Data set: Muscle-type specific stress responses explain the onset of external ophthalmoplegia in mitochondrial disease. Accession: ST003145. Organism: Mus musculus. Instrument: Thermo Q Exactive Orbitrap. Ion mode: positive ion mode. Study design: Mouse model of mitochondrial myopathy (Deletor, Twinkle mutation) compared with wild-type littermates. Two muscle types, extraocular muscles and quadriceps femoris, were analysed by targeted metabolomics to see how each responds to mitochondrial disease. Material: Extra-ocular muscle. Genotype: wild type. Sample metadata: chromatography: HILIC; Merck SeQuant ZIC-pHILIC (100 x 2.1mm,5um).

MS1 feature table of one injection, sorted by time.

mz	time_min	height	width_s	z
344.840	13.69	2.1e5	33	-
74.098	13.69	1.3e5	9	-
138.919	13.71	5.6e5	11	-
196.878	13.73	5.0e5	39	-
161.905	13.75	1.8e5	40	-
96.928	13.77	1.8e6	7	-
176.165	13.77	6.1e5	20	-
444.796	13.77	1.4e5	19	-
118.082	13.77	1.1e5	27	-
234.834	13.81	2.1e5	40	-
58.065	13.83	2.2e5	14	-
284.838	13.83	1.8e5	33	-
422.814	13.83	1.5e5	33	-
153.139	13.83	1.1e5	25	-
138.919	13.85	1.0e6	11	-
260.858	13.85	7.1e5	37	-
61.040	13.85	5.6e5	11	-
75.100	13.85	4.5e5	34	-
322.858	13.85	2.6e5	38	-
262.856	13.85	1.7e5	35	-
98.926	13.85	1.1e5	38	-
162.899	13.87	2.3e6	42	1
59.061	13.87	1.6e6	7	-
175.144	13.87	5.4e5	14	1
176.867	13.87	3.0e5	11	-
176.864	13.87	1.1e5	15	-
160.896	13.87	1.1e5	28	-
160.894	13.87	1.1e5	32	-
216.868	13.89	1.9e6	38	1
212.852	13.89	8.9e5	41	-
174.896	13.89	8.1e5	48	-
177.879	13.89	4.8e5	33	-
338.806	13.89	2.8e5	38	-
179.877	13.89	1.3e5	31	-
176.886	13.89	1.2e5	35	-
176.862	13.89	1.1e5	11	-
290.800	13.89	1.1e5	37	-
298.813	13.91	2.0e6	33	1
83.060	13.91	1.9e6	28	-
250.051	13.91	8.2e5	70	1
360.814	13.91	5.2e5	31	-
69.045	13.91	4.3e5	65	-
176.883	13.91	3.1e5	29	-
460.770	13.91	2.9e5	28	-
214.850	13.91	2.3e5	39	-
58.065	13.91	2.0e5	7	-
362.811	13.91	1.7e5	25	-
118.082	13.91	1.5e5	27	-
176.894	13.91	1.1e5	50	-
81.988	13.91	1.1e5	39	-
160.908	13.91	1.1e5	22	-
218.892	13.91	1.1e5	41	-
252.806	13.93	1.2e5	31	-
382.796	13.93	1.2e5	34	-
306.774	13.93	1.2e5	31	-
438.788	13.95	3.3e5	26	-
462.768	13.95	1.1e5	29	-
96.928	13.97	2.5e6	15	-
138.919	13.97	9.9e5	5	-
538.744	13.97	2.3e5	25	-
356.778	13.97	1.9e5	26	-
622.726	13.97	1.7e5	29	-
640.698	13.97	1.1e5	24	-
59.061	13.98	1.9e6	53	-
376.788	13.98	8.3e5	26	-
338.832	13.98	6.9e5	28	1
354.780	13.98	5.1e5	29	-
234.840	13.98	4.7e5	33	-
476.744	13.98	3.7e5	26	-
478.742	13.98	2.2e5	22	-
140.918	13.98	1.8e5	35	-
638.700	13.98	1.6e5	26	-
177.087	13.98	1.2e5	19	-
332.789	13.98	1.1e5	26	-
314.787	14.00	2.2e6	28	1
180.871	14.00	6.9e5	37	-
61.040	14.00	5.8e5	6	-
178.880	14.00	2.7e5	34	-
372.752	14.00	1.8e5	24	-
522.771	14.00	1.5e5	27	-
156.042	14.00	1.3e5	41	-
318.783	14.00	1.3e5	27	-
232.842	14.02	1.8e6	29	-
370.754	14.02	4.6e5	24	-
250.808	14.02	3.6e5	35	-
378.786	14.02	3.4e5	24	-
414.744	14.02	2.4e5	25	-
416.742	14.02	1.2e5	25	-
138.919	14.04	9.9e5	5	-
250.843	14.04	2.3e5	40	-
398.770	14.04	2.2e5	32	-
58.065	14.04	1.9e5	8	-
276.832	14.06	2.0e6	28	1
316.785	14.06	7.8e5	27	-
64.016	14.06	7.0e5	33	-
238.876	14.06	2.9e5	33	-
194.877	14.06	2.7e5	53	-
301.152	14.06	1.2e5	14	-
83.060	14.08	1.8e6	20	-
79.990	14.08	1.1e6	45	-
234.865	14.08	2.0e5	38	-
440.786	14.08	1.1e5	26	-
236.149	14.10	1.2e5	20	-
176.869	14.12	3.0e5	9	-
137.980	14.12	1.4e5	108	-
170.092	14.14	1.5e5	38	-
94.933	14.14	1.3e5	13	-
277.095	14.16	2.3e5	59	-
58.065	14.16	1.9e5	8	-
243.981	14.16	1.1e5	35	-
82.053	14.18	4.7e5	35	-
109.076	14.18	3.1e5	22	-
152.920	14.18	1.1e5	50	-
153.958	14.24	1.4e5	75	-
148.097	14.36	4.1e5	130	-
90.091	14.38	4.9e5	34	-
118.083	14.38	1.3e5	31	-
158.129	14.40	1.3e5	18	-
204.147	14.40	1.3e5	15	-
61.040	14.46	6.1e5	30	-
131.118	14.46	1.4e5	23	-
118.082	14.50	1.2e5	43	-
114.066	14.52	2.4e6	44	-
58.065	14.52	2.1e5	24	-
118.082	14.58	1.6e5	36	-
132.102	14.60	6.1e5	194	1
61.040	14.71	5.9e5	16	-
347.229	14.73	1.8e5	21	-
62.060	14.77	1.8e6	7	-
104.107	14.79	1.3e6	6	-
298.187	14.79	1.7e5	21	-
189.160	14.83	1.4e6	16	1
118.083	14.83	1.6e5	6	-
87.092	14.83	1.2e5	40	-
191.139	14.85	5.0e5	17	-
94.930	14.91	1.2e6	10	-
177.087	14.95	3.3e5	18	-
204.134	14.95	1.1e5	17	-
59.061	14.97	1.7e6	14	-
116.071	14.97	1.0e6	25	1
115.087	14.97	3.1e5	17	-
70.065	14.97	2.7e5	33	-
171.053	14.97	2.0e5	19	-
218.150	14.99	3.7e5	17	1
58.065	15.09	6.6e5	8	-
78.956	15.09	4.4e5	23	-
179.128	15.09	2.2e5	13	-
83.060	15.11	1.8e6	18	-
61.040	15.11	6.0e5	13	-
357.249	15.13	5.4e5	19	1
118.083	15.13	1.2e5	14	-
94.930	15.15	1.2e6	23	-
63.064	15.17	2.6e5	25	-
59.061	15.19	1.8e6	13	-
58.065	15.21	1.1e6	7	-
104.079	15.21	3.0e5	7	-
104.135	15.23	4.1e5	7	-
104.077	15.23	2.7e5	9	-
83.060	15.25	1.8e6	4	-
88.076	15.25	8.9e5	8	-
82.053	15.25	5.0e5	90	-
157.097	15.25	2.7e5	23	-
106.111	15.27	4.8e5	22	-
419.315	15.27	1.1e5	63	-
83.060	15.31	1.9e6	5	-
60.081	15.31	1.7e6	13	1
58.065	15.33	1.5e6	5	1
104.118	15.33	4.8e5	13	-
59.073	15.33	4.1e5	27	-
104.095	15.33	2.1e5	25	-
111.092	15.33	1.3e5	34	-
83.060	15.37	1.8e6	5	-
88.076	15.37	9.8e5	11	-
136.022	15.37	5.8e5	76	-
139.123	15.37	4.0e5	396	-
74.094	15.37	1.8e5	5	-
325.161	15.37	1.7e5	14	-
135.102	15.37	1.2e5	14	-
83.061	15.40	1.7e6	6	-
75.100	15.40	8.7e5	35	-
104.112	15.42	5.4e5	9	-
104.079	15.42	3.6e5	19	-
144.102	15.42	1.6e5	22	-
105.074	15.42	1.2e5	11	-
62.060	15.44	1.9e6	5	-
105.104	15.44	5.6e5	7	-
69.045	15.44	4.4e5	98	-
228.820	15.44	3.8e5	14	-
190.864	15.44	3.5e5	13	-
104.114	15.44	3.1e5	7	-
104.099	15.44	2.6e5	5	-
102.091	15.46	4.0e5	116	-
100.076	15.46	3.0e5	245	-
74.099	15.46	1.8e5	12	-
113.107	15.46	1.6e5	80	-
59.061	15.48	1.8e6	36	-
74.094	15.48	2.0e5	21	-
104.136	15.48	1.7e5	12	-
78.956	15.50	2.2e5	28	-
212.846	15.50	1.7e5	14	-
174.890	15.50	1.1e5	12	-
104.071	15.52	1.8e6	18	-
161.129	15.52	1.7e6	22	1
75.100	15.56	7.6e5	14	-
189.135	15.58	2.2e6	18	1
61.040	15.64	7.7e5	50	-
104.071	15.68	1.7e6	18	-
83.060	15.68	1.6e6	14	-
139.018	15.68	1.4e6	37	-
86.060	15.68	3.6e5	51	-
180.105	15.70	8.6e5	21	1
188.140	15.70	1.3e5	13	-
58.065	15.72	4.1e5	18	-
76.076	15.74	7.5e5	20	-
103.087	15.74	2.2e5	23	-
132.077	15.86	2.5e6	5	-
134.118	15.86	1.1e5	32	-
83.060	15.90	1.2e6	7	-
265.112	15.90	2.3e5	43	-
147.113	15.92	1.0e6	5	-
118.082	15.96	1.2e5	31	-
62.060	15.98	3.8e5	21	-
112.087	16.00	9.1e5	8	-
69.045	16.00	3.7e5	51	-
61.040	16.04	5.8e5	14	-
104.071	16.06	1.4e6	12	-
74.094	16.06	1.2e5	23	-
257.153	16.10	2.3e5	34	-
58.065	16.12	2.7e5	32	-
212.084	16.12	1.1e5	12	-
223.025	16.14	1.2e5	17	-
358.201	16.16	9.0e5	14	-
185.069	16.16	8.5e5	18	1
331.165	16.16	1.4e5	17	-
207.051	16.16	1.4e5	19	-
293.218	16.17	3.5e5	12	1
191.103	16.19	1.8e6	17	1
129.102	16.19	3.5e5	15	-
148.110	16.19	2.1e5	14	-
114.066	16.21	2.1e6	23	-
104.071	16.21	1.5e6	21	-
213.098	16.21	1.1e6	357	-
84.081	16.21	1.0e6	13	1
131.090	16.21	4.2e5	15	1
169.095	16.21	3.9e5	20	-
128.071	16.21	2.7e5	21	-
267.113	16.21	2.2e5	21	1
315.188	16.21	2.1e5	15	1
251.135	16.21	1.7e5	21	-
359.204	16.21	1.3e5	14	-
212.087	16.21	1.1e5	8	-
212.106	16.21	1.1e5	25	-
210.109	16.23	1.7e5	21	-
147.119	16.23	1.6e5	15	-
226.086	16.25	2.3e5	20	-
59.061	16.33	1.6e6	39	-
132.077	16.33	9.9e5	5	-
144.982	16.33	1.8e5	159	-
118.082	16.39	1.2e5	20	-
114.066	16.43	1.9e6	7	-
118.082	16.47	1.3e5	30	-
139.018	16.49	1.4e6	17	-
136.022	16.49	4.2e5	39	-
164.128	16.49	2.6e5	23	-
112.083	16.49	1.3e5	27	-
118.082	16.51	1.2e5	14	-
114.066	16.53	1.9e6	8	-
83.060	16.53	1.5e6	52	-
112.083	16.53	1.1e5	5	-
114.066	16.63	1.8e6	8	-
104.071	16.65	1.2e6	8	-
61.040	16.65	6.4e5	20	-
136.022	16.75	4.8e5	12	-
58.065	16.77	2.1e5	17	-
112.083	16.77	1.2e5	20	-
113.090	16.79	9.8e5	8	-
148.097	16.79	3.1e5	19	-
112.090	16.79	1.2e5	27	-
175.108	16.81	1.2e5	17	-
175.110	16.83	2.1e5	18	-
59.061	16.85	1.6e6	7	-
349.230	16.87	1.4e5	11	-
197.101	16.89	3.2e5	20	-
112.091	16.89	1.7e5	55	-
219.109	16.91	1.7e6	19	1
158.092	16.91	1.1e6	19	1
95.060	16.91	9.9e5	38	1
176.116	16.91	7.0e5	19	1
70.065	16.91	3.1e5	19	-
386.206	16.91	1.9e5	13	-
114.066	16.93	2.1e6	18	-
104.071	16.93	1.4e6	17	-
69.045	16.93	3.5e5	25	-
238.115	16.93	3.5e5	18	1
254.092	16.93	3.3e5	20	1
213.075	16.93	2.7e5	20	-
113.084	16.93	2.2e5	81	-
130.098	16.95	3.7e5	19	-
127.098	16.95	2.5e5	18	-
112.083	16.98	1.2e5	21	-
118.082	16.98	1.1e5	30	-
95.060	17.02	8.1e5	52	-
61.040	17.02	6.3e5	21	-
139.018	17.04	1.6e6	33	-
123.040	17.04	1.3e6	128	-
97.991	17.04	7.5e5	134	-
136.022	17.04	4.7e5	17	-
173.081	17.04	1.3e5	19	-
136.022	17.16	4.2e5	8	-
132.077	17.18	1.8e6	5	-
114.066	17.18	1.8e6	18	-
104.071	17.18	1.3e6	15	-
58.065	17.18	1.9e5	8	-
118.083	17.22	1.3e5	11	-
276.975	17.36	1.1e5	208	-
118.082	17.38	1.2e5	39	-
260.011	17.38	1.1e5	157	-
132.077	17.50	8.7e5	7	-
136.022	17.50	4.2e5	18	-
104.071	17.56	1.9e6	24	-
139.018	17.56	1.9e6	24	-
83.060	17.56	1.5e6	11	-
123.040	17.56	1.3e6	56	-
164.067	17.56	7.0e5	372	-
136.022	17.56	5.5e5	7	-
102.091	17.56	4.4e5	160	-
125.038	17.56	2.3e5	338	-
180.044	17.56	2.0e5	364	-
189.135	17.56	1.1e5	18	-
166.064	17.56	1.1e5	309	-
58.065	17.66	1.8e5	5	-
136.022	17.72	4.0e5	10	-
139.018	17.78	1.5e6	7	-
118.082	17.80	1.3e5	20	-
95.060	17.86	4.9e5	7	-
58.065	17.86	1.8e5	12	-
114.066	17.88	2.0e6	13	-
104.071	17.88	1.5e6	13	-
59.061	17.88	1.4e6	128	-
83.060	17.88	1.2e6	23	-
119.090	17.88	9.0e5	168	-
136.022	17.88	4.5e5	11	-
139.018	17.93	1.6e6	13	-
218.984	17.93	5.4e5	261	1
203.007	17.93	4.6e5	180	1
58.065	17.93	1.9e5	16	-
139.123	17.99	3.3e5	26	-
132.077	17.99	2.7e5	7	-
95.060	18.09	3.7e5	14	-
136.022	18.11	4.6e5	14	-
114.066	18.15	2.0e6	18	-
104.071	18.15	1.6e6	18	-
83.060	18.15	1.0e6	25	-
113.090	18.15	4.5e5	51	-
95.060	18.15	4.1e5	48	-
69.045	18.15	3.6e5	89	-
118.083	18.15	1.6e5	8	-
132.077	18.17	1.9e6	5	-
166.046	18.19	1.9e5	403	-
58.065	18.19	1.8e5	6	-
139.018	18.21	1.5e6	18	-
255.097	18.33	3.5e5	48	-
114.066	18.39	1.5e6	8	-
58.065	18.39	1.8e5	12	-
139.018	18.49	1.7e6	17	-
124.041	18.49	1.7e5	132	-
136.022	18.57	4.5e5	26	-
58.065	18.57	1.9e5	13	-
58.065	18.69	1.7e5	10	-
114.066	18.71	1.6e6	18	-
139.018	18.71	1.5e6	14	-
136.022	18.71	4.7e5	13	-
137.071	18.73	3.9e5	8	-
141.051	18.75	2.0e5	333	-
104.071	18.77	1.7e6	31	-
123.040	18.77	1.3e6	138	-
61.040	18.77	6.8e5	131	-
102.091	18.77	4.5e5	50	-
69.045	18.77	3.6e5	8	-
139.123	18.77	3.3e5	6	-
83.060	18.85	7.2e5	17	-
114.066	18.87	1.5e6	6	-
139.018	18.89	1.4e6	5	-
139.123	18.89	4.0e5	15	-
58.065	18.89	1.8e5	15	-
104.071	19.03	1.3e6	25	-
137.071	19.03	1.1e6	18	1
114.066	19.05	1.6e6	24	-
139.018	19.05	1.6e6	25	-
118.083	19.05	1.1e5	21	-
137.071	19.09	1.2e6	19	1
83.060	19.13	6.6e5	6	-
139.123	19.13	3.9e5	8	-
58.065	19.15	1.7e5	13	-
118.082	19.19	1.4e5	43	-
118.091	19.21	1.3e5	133	-
83.060	19.23	6.2e5	26	-
69.045	19.23	2.8e5	42	-
139.123	19.31	3.7e5	26	-
118.090	19.43	1.3e5	5	-
